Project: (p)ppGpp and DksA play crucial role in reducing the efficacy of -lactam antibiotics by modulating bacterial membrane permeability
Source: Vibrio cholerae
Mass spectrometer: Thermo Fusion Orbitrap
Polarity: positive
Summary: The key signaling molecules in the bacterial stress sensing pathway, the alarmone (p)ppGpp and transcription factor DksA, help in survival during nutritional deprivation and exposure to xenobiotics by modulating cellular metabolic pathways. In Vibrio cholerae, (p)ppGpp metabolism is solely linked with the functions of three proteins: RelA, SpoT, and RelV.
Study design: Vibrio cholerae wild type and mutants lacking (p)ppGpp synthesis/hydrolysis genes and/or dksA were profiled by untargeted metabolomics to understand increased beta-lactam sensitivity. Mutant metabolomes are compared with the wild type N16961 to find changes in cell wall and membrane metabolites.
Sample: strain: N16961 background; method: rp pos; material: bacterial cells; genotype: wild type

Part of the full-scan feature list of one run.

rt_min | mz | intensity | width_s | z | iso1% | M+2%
0.13 | 285.242 | 6.9e3 | 25 | - | - | -
0.16 | 374.103 | 1.0e4 | 23 | - | - | -
0.16 | 431.086 | 6.2e3 | 11 | - | - | -
0.16 | 140.940 | 5.2e3 | 14 | - | - | -
0.22 | 95.049 | 5.3e3 | 14 | - | - | -
0.22 | 96.089 | 5.1e3 | 21 | - | - | -
0.22 | 164.979 | 5.0e3 | 16 | - | - | -
0.25 | 166.956 | 4.2e3 | 14 | - | - | -
0.28 | 177.127 | 6.3e3 | 25 | - | - | -
0.28 | 428.382 | 5.5e3 | 18 | - | - | -
0.28 | 521.136 | 5.0e3 | 18 | - | - | -
0.31 | 175.148 | 5.2e3 | 14 | - | - | -
0.31 | 139.139 | 4.7e3 | 12 | - | - | -
0.34 | 239.149 | 6.5e3 | 18 | - | - | -
0.34 | 145.955 | 5.5e3 | 18 | - | - | -
0.34 | 125.071 | 5.3e3 | 12 | - | - | -
0.34 | 136.120 | 5.2e3 | 16 | - | - | -
0.34 | 267.268 | 5.0e3 | 18 | - | - | -
0.37 | 272.230 | 7.1e3 | 23 | - | - | -
0.37 | 305.252 | 4.4e3 | 14 | - | - | -
0.40 | 81.045 | 6.1e3 | 21 | - | - | -
0.40 | 369.352 | 5.5e3 | 14 | - | - | -
0.40 | 223.160 | 5.3e3 | 21 | - | - | -
0.40 | 218.183 | 4.8e3 | 16 | - | - | -
0.43 | 115.039 | 9.7e3 | 18 | - | - | -
0.43 | 430.089 | 7.2e3 | 18 | - | - | -
0.43 | 197.117 | 5.1e3 | 14 | - | - | -
0.43 | 142.086 | 4.9e3 | 11 | - | - | -
0.43 | 98.060 | 4.7e3 | 12 | - | - | -
0.49 | 151.975 | 4.6e3 | 21 | - | - | -
0.52 | 173.081 | 6.2e3 | 21 | - | - | -
0.55 | 143.997 | 3.6e4 | 5 | - | - | -
0.55 | 129.055 | 1.2e4 | 18 | - | - | -
0.57 | 130.086 | 3.8e4 | 9 | - | - | -
0.60 | 184.058 | 3.6e4 | 5 | - | - | -
0.60 | 225.183 | 3.4e4 | 12 | - | - | -
0.60 | 157.084 | 2.7e4 | 7 | - | - | -
0.60 | 181.084 | 2.4e4 | 12 | - | - | -
0.60 | 237.183 | 2.3e4 | 11 | - | - | -
0.60 | 193.120 | 2.0e4 | 12 | - | - | -
